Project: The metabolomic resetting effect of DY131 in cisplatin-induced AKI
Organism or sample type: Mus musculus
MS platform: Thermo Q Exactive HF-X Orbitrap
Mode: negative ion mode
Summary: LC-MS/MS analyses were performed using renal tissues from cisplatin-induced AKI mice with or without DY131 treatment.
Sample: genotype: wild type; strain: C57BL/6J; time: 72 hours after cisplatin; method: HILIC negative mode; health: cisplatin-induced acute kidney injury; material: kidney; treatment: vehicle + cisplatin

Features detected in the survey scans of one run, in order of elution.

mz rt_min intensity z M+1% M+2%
181.013 6.08 1.5e5 - - -
242.102 6.10 5.2e4 - - -
315.080 6.10 2.8e4 - - -
303.232 6.10 1.7e4 - - -
169.086 6.11 8.8e4 - - -
188.001 6.11 5.1e4 - - -
137.023 6.11 4.0e4 - - -
250.038 6.11 3.2e4 - - -
173.985 6.11 3.1e4 - - -
197.042 6.11 3.0e4 - - -
82.953 6.11 2.3e4 - - -
123.901 6.13 1.6e5 - - -
258.109 6.13 2.5e4 - - -
113.023 6.16 1.1e5 - - -
252.046 6.17 2.5e5 - - -
141.477 6.17 2.0e5 - - -
140.556 6.19 2.3e5 - - -
334.049 6.19 1.8e5 - - -
614.984 6.19 1.2e5 - - -
328.984 6.20 2.7e5 - - -
246.981 6.20 2.7e5 - - -
171.065 6.25 2.9e5 - - -
114.935 6.25 1.9e5 - - -
152.034 6.25 8.8e4 - - -
177.039 6.25 3.6e4 - - -
123.901 6.26 1.5e5 - - -
166.050 6.26 5.0e4 - - -
248.059 6.28 2.1e5 - - -
203.028 6.28 1.4e5 - - -
125.899 6.28 5.5e4 - - -
153.029 6.28 2.4e4 - - -
243.098 6.30 1.7e4 - - -
173.081 6.31 1.1e5 - - -
294.029 6.31 3.2e4 - - -
241.217 6.31 1.7e4 - - -
179.037 6.33 5.8e4 - - -
166.983 6.33 2.6e4 - - -
226.108 6.33 1.2e4 - - -
112.998 6.34 7.7e4 - - -
157.122 6.34 6.0e4 - - -
320.038 6.34 5.4e4 - - -
144.065 6.34 4.2e4 - - -
159.029 6.36 2.6e5 - - -
242.079 6.36 7.7e4 - - -
183.076 6.36 5.6e4 - - -
209.056 6.36 4.7e4 - - -
249.048 6.36 4.3e4 - - -
137.034 6.36 3.5e4 - - -
154.036 6.36 2.1e4 - - -
184.097 6.37 2.9e4 - - -
272.113 6.37 1.8e4 - - -
361.151 6.37 1.3e4 - - -
71.013 6.39 8.3e4 - - -
265.083 6.39 5.5e4 - - -
314.100 6.39 1.1e4 - - -
290.019 6.40 1.4e5 - - -
331.030 6.40 1.3e5 - - -
306.076 6.40 4.5e4 - - -
212.092 6.40 3.9e4 - - -
123.055 6.40 2.7e4 - - -
398.122 6.40 1.7e4 - - -
193.035 6.42 1.1e5 - - -
150.041 6.42 7.3e4 - - -
239.077 6.42 6.7e4 - - -
215.092 6.42 5.5e4 - - -
315.081 6.42 3.7e4 - - -
86.024 6.42 3.6e4 - - -
225.168 6.42 2.6e4 - - -
309.039 6.42 2.5e4 - - -
254.015 6.42 2.3e4 - - -
253.056 6.42 2.2e4 - - -
302.072 6.42 1.9e4 - - -
207.063 6.42 1.8e4 - - -
132.867 6.42 1.5e4 - - -
187.060 6.44 1.3e5 - - -
143.070 6.44 9.0e4 - - -
349.150 6.44 5.2e4 - - -
213.051 6.44 5.0e4 - - -
145.049 6.44 3.6e4 - - -
235.953 6.44 3.5e4 - - -
82.953 6.44 3.2e4 - - -
196.993 6.44 3.1e4 - - -
162.055 6.44 2.5e4 - - -
244.093 6.44 1.5e4 - - -
186.076 6.44 1.3e4 - - -
182.081 6.45 5.3e4 - - -
139.050 6.45 1.8e4 - - -
159.065 6.47 2.1e5 - - -
189.076 6.47 3.4e4 - - -
79.956 6.47 3.3e4 - - -
202.035 6.47 3.1e4 - - -
169.061 6.47 1.7e4 - - -
299.101 6.48 7.5e4 - - -
127.014 6.48 5.7e4 - - -
297.004 6.48 2.0e4 - - -
192.066 6.48 1.2e4 - - -
167.996 6.50 2.9e5 - - -
173.008 6.50 1.2e5 - - -
360.035 6.50 2.0e4 - - -
164.038 6.51 4.4e4 - - -
293.176 6.51 2.2e4 - - -
221.066 6.53 4.4e4 - - -
105.018 6.53 4.2e4 - - -
92.024 6.53 3.5e4 - - -
303.232 6.53 2.2e4 - - -
189.978 6.53 2.0e4 - - -
102.055 6.55 1.9e5 - - -
233.154 6.55 2.6e4 - - -
284.267 6.55 2.4e4 - - -
308.098 6.56 2.0e5 - - -
214.071 6.58 2.6e5 - - -
167.043 6.58 1.4e5 - - -
112.998 6.58 7.9e4 - - -
481.164 6.58 5.9e4 - - -
170.081 6.58 2.2e4 - - -
227.064 6.59 1.6e5 - - -
291.130 6.59 9.4e4 - - -
125.034 6.59 7.7e4 - - -
109.039 6.59 7.6e4 - - -
323.038 6.59 4.2e4 - - -
185.081 6.59 3.4e4 - - -
311.168 6.59 2.4e4 - - -
209.043 6.59 2.2e4 - - -
231.086 6.61 2.4e5 - - -
133.013 6.61 5.4e4 - - -
206.154 6.61 3.6e4 - - -
191.019 6.61 3.0e4 - - -
208.057 6.61 2.8e4 - - -
303.051 6.61 2.8e4 - - -
168.102 6.61 2.5e4 - - -
171.102 6.62 9.0e4 - - -
206.048 6.62 6.2e4 - - -
327.181 6.62 4.6e4 - - -
211.083 6.62 2.3e4 - - -
377.059 6.64 2.3e5 1 14 -
85.028 6.64 2.1e5 - - -
210.007 6.64 7.3e4 - - -
399.041 6.64 2.7e4 - - -
294.029 6.64 1.7e4 - - -
169.061 6.64 1.7e4 - - -
245.113 6.65 7.9e4 - - -
355.126 6.65 5.6e4 - - -
71.013 6.65 3.7e4 - - -
163.024 6.65 2.7e4 - - -
269.212 6.65 2.1e4 - - -
172.097 6.65 1.9e4 - - -
113.034 6.67 9.1e4 - - -
184.061 6.67 4.9e4 - - -
299.097 6.67 4.8e4 - - -
325.184 6.67 1.6e4 - - -
129.055 6.68 1.6e5 - - -
159.065 6.70 1.9e5 - - -
380.061 6.70 1.3e5 - - -
156.066 6.70 1.2e5 - - -
207.014 6.70 1.1e5 - - -
249.054 6.70 2.0e4 - - -
284.267 6.70 1.9e4 - - -
302.160 6.71 1.8e5 - - -
164.011 6.71 2.9e4 - - -
369.098 6.73 3.2e4 - - -
130.086 6.75 2.0e5 - - -
232.082 6.75 1.6e5 - - -
102.026 6.75 9.6e4 - - -
179.037 6.75 7.4e4 - - -
178.050 6.75 6.4e4 - - -
96.968 6.76 1.5e5 - - -
253.009 6.76 1.1e5 - - -
398.118 6.76 9.7e4 - - -
228.064 6.77 2.7e5 - - -
78.958 6.77 2.7e5 - - -
257.042 6.77 2.4e5 - - -
256.095 6.77 2.3e5 - - -
197.021 6.77 2.2e5 - - -
299.101 6.77 1.1e5 - - -
292.071 6.77 7.9e4 - - -
319.090 6.79 8.2e4 - - -
114.935 6.81 1.9e5 - - -
281.027 6.81 1.6e5 - - -
279.232 6.81 1.4e5 - - -
158.081 6.82 7.2e4 - - -
96.008 6.82 3.8e4 - - -
175.060 6.84 2.5e5 - - -
189.076 6.84 2.4e5 - - -
200.032 6.84 2.3e5 - - -
144.065 6.84 1.1e5 - - -
309.170 6.84 4.7e4 - - -
91.029 6.84 3.7e4 - - -
113.023 6.85 2.7e5 - - -
367.104 6.85 2.6e5 - - -
159.029 6.85 2.1e5 - - -
114.018 6.85 1.0e5 - - -
383.114 6.85 7.3e4 - - -
166.983 6.85 4.1e4 - - -
323.037 6.87 1.3e5 - - -
273.072 6.87 1.0e5 - - -
327.180 6.87 5.7e4 - - -
362.048 6.87 5.0e4 - - -
249.054 6.88 1.1e5 - - -
306.076 6.88 5.6e4 - - -
140.011 6.90 2.5e5 - - -
152.995 6.90 1.5e5 - - -
170.045 6.90 1.2e5 - - -
157.122 6.90 6.4e4 - - -
187.097 6.90 5.2e4 - - -
185.081 6.90 4.2e4 - - -
199.001 6.91 8.3e4 - - -
303.052 6.91 5.1e4 - - -
168.027 6.97 2.7e5 - - -
196.021 6.97 1.9e5 - - -
244.013 6.97 6.7e4 - - -
186.040 6.97 4.6e4 - - -
261.072 6.99 2.6e5 - - -
321.093 6.99 2.2e5 - - -
228.048 6.99 9.1e4 - - -
337.063 6.99 9.0e4 - - -
237.036 6.99 8.4e4 - - -
112.998 6.99 7.8e4 - - -
105.018 6.99 5.4e4 - - -
381.062 6.99 4.3e4 - - -
353.037 6.99 2.9e4 - - -
226.995 7.00 3.7e4 - - -
190.035 7.02 1.1e5 - - -
359.044 7.02 3.1e4 - - -
177.039 7.03 2.2e5 - - -
131.034 7.03 1.8e5 - - -
274.129 7.03 1.4e5 - - -
401.130 7.03 2.3e4 - - -
160.024 7.05 1.3e5 - - -
200.056 7.06 1.9e5 - - -
281.062 7.06 1.4e5 - - -
157.122 7.06 6.0e4 - - -
174.991 7.06 4.9e4 - - -
358.125 7.06 1.8e4 - - -
204.050 7.08 2.3e5 - - -
189.076 7.08 2.2e5 - - -
85.003 7.08 6.3e4 - - -
159.065 7.08 3.2e4 - - -
269.212 7.08 1.9e4 - - -
160.910 7.08 1.8e4 - - -
156.990 7.09 1.2e5 - - -
135.017 7.09 1.1e5 - - -
284.267 7.09 2.0e4 - - -
227.067 7.11 6.2e4 - - -
158.081 7.11 3.0e4 - - -
125.034 7.11 3.0e4 - - -
327.001 7.11 2.8e4 - - -
282.251 7.11 2.2e4 - - -
236.987 7.13 1.4e5 - - -
190.035 7.13 8.0e4 - - -
110.024 7.13 7.1e4 - - -
287.049 7.13 6.7e4 - - -
172.024 7.13 5.1e4 - - -
314.965 7.13 4.1e4 - - -
235.991 7.13 3.4e4 - - -
136.963 7.14 2.8e5 - - -
261.109 7.14 7.2e4 - - -
206.154 7.14 3.8e4 - - -
163.024 7.14 3.7e4 - - -
619.068 7.14 3.5e4 - - -
100.003 7.14 2.9e4 - - -
382.100 7.16 2.7e5 - - -
226.048 7.16 2.5e5 - - -
245.077 7.16 2.3e5 - - -
300.085 7.16 1.9e5 - - -
196.985 7.16 1.7e5 - - -
203.030 7.16 1.3e5 - - -
262.092 7.16 1.1e5 - - -
359.050 7.16 2.2e4 - - -
142.050 7.17 1.7e5 - - -
96.968 7.17 1.5e5 - - -
182.042 7.17 1.1e5 - - -
211.996 7.17 2.3e4 - - -
86.023 7.17 2.2e4 - - -
293.176 7.17 1.6e4 - - -
116.070 7.19 2.1e5 - - -
304.139 7.19 1.6e5 - - -
373.038 7.19 6.5e4 - - -
406.038 7.19 3.4e4 - - -
477.074 7.19 2.7e4 - - -
303.232 7.19 1.6e4 - - -
468.032 7.20 2.4e5 - - -
307.103 7.20 7.3e4 - - -
229.028 7.20 2.6e4 - - -
122.975 7.20 2.5e4 - - -
319.047 7.20 1.6e4 - - -
159.029 7.22 7.3e4 - - -
490.014 7.22 4.3e4 - - -
264.108 7.22 2.0e4 - - -
226.995 7.23 9.8e4 - - -
166.983 7.23 3.9e4 - - -
189.051 7.23 3.8e4 - - -
162.055 7.23 2.2e4 - - -
199.169 7.23 1.5e4 - - -
186.112 7.23 1.4e4 - - -
227.201 7.23 1.4e4 - - -
418.041 7.25 7.4e4 2 29 -
231.062 7.25 3.1e4 - - -
799.160 7.25 2.6e4 - - -
837.091 7.25 1.8e4 - - -
386.033 7.27 8.3e4 - - -
350.015 7.27 3.2e4 - - -
235.953 7.27 2.7e4 - - -
183.004 7.27 1.6e4 - - -
270.002 7.27 8.6e3 - - -
154.061 7.28 2.5e5 - - -
542.081 7.28 9.3e4 - - -
172.957 7.28 7.0e4 - - -
298.033 7.28 4.6e4 - - -
205.071 7.28 4.2e4 - - -
243.027 7.28 4.2e4 - - -
196.993 7.28 2.1e4 - - -
93.033 7.28 1.4e4 - - -
277.999 7.28 1.2e4 - - -
296.037 7.30 1.6e5 - - -
193.038 7.30 2.7e4 - - -
280.236 7.30 1.8e4 - - -
127.896 7.30 1.2e4 - - -
329.011 7.31 1.1e5 - - -
257.007 7.31 7.3e4 - - -
247.093 7.31 5.1e4 - - -
274.104 7.33 4.9e4 - - -
258.038 7.33 4.0e4 - - -
449.080 7.33 3.0e4 - - -
272.088 7.33 2.4e4 - - -
164.070 7.33 1.3e4 - - -
170.045 7.33 1.0e4 - - -
234.061 7.34 2.9e5 1 7 -
307.114 7.34 9.6e4 - - -
321.086 7.34 8.2e4 - - -
158.009 7.34 7.0e4 - - -
396.115 7.34 2.5e4 - - -
153.029 7.34 1.8e4 - - -
168.005 7.36 1.1e5 - - -
578.042 7.36 1.5e4 - - -
223.082 7.36 7.6e3 - - -
188.962 7.38 9.1e4 - - -
279.566 7.38 5.4e4 - - -
202.035 7.38 4.5e4 - - -
219.061 7.38 3.2e4 - - -
388.094 7.38 2.5e4 - - -
260.088 7.38 2.0e4 - - -
185.056 7.39 2.3e5 - - -
573.075 7.39 9.2e4 - - -
260.956 7.39 4.6e4 - - -
353.077 7.39 3.1e4 - - -
395.022 7.39 2.8e4 - - -
242.936 7.39 2.7e4 - - -
266.940 7.39 2.2e4 - - -
259.057 7.39 2.0e4 - - -
338.000 7.39 2.0e4 - - -
227.103 7.39 1.9e4 - - -
282.251 7.39 1.5e4 - - -
294.029 7.39 1.5e4 - - -
320.055 7.39 1.3e4 - - -
376.107 7.39 9.5e3 - - -
506.102 7.41 7.9e4 - - -
580.046 7.41 6.5e4 - - -
82.953 7.41 4.5e4 - - -
86.024 7.41 1.8e4 - - -
235.181 7.41 9.5e3 - - -
458.048 7.42 3.7e4 - - -
314.965 7.42 1.1e4 - - -
279.071 7.44 1.5e5 - - -
180.063 7.44 6.9e4 - - -
403.555 7.44 6.2e4 - - -
194.905 7.44 5.9e4 - - -
300.109 7.44 3.5e4 - - -
269.212 7.44 1.8e4 - - -
284.267 7.44 1.7e4 - - -
169.061 7.44 1.4e4 - - -
516.052 7.45 1.2e5 1 16 -
283.104 7.45 6.7e4 - - -
497.023 7.45 3.0e4 - - -
430.075 7.45 2.1e4 - - -
335.005 7.45 2.1e4 - - -
233.154 7.45 2.1e4 - - -
169.086 7.45 1.4e4 - - -
241.022 7.47 2.5e5 - - -
498.043 7.47 5.0e4 - - -
546.063 7.47 4.7e4 - - -
480.075 7.47 3.8e4 - - -
173.081 7.47 2.6e4 - - -
342.094 7.47 1.8e4 - - -
267.054 7.47 1.6e4 - - -
237.870 7.47 1.6e4 - - -
238.870 7.47 1.5e4 - - -
557.078 7.49 9.7e4 - - -
188.019 7.49 7.5e4 - - -
428.059 7.49 6.7e4 - - -
483.042 7.49 5.5e4 - - -
528.053 7.49 4.1e4 - - -
465.033 7.49 2.8e4 - - -
196.001 7.49 2.0e4 - - -
140.034 7.49 1.9e4 - - -
199.169 7.49 1.7e4 - - -
287.953 7.49 1.1e4 - - -
693.117 7.50 1.4e5 - - -
116.070 7.50 1.2e5 - - -
501.053 7.50 1.1e5 - - -
424.049 7.50 1.0e5 - - -
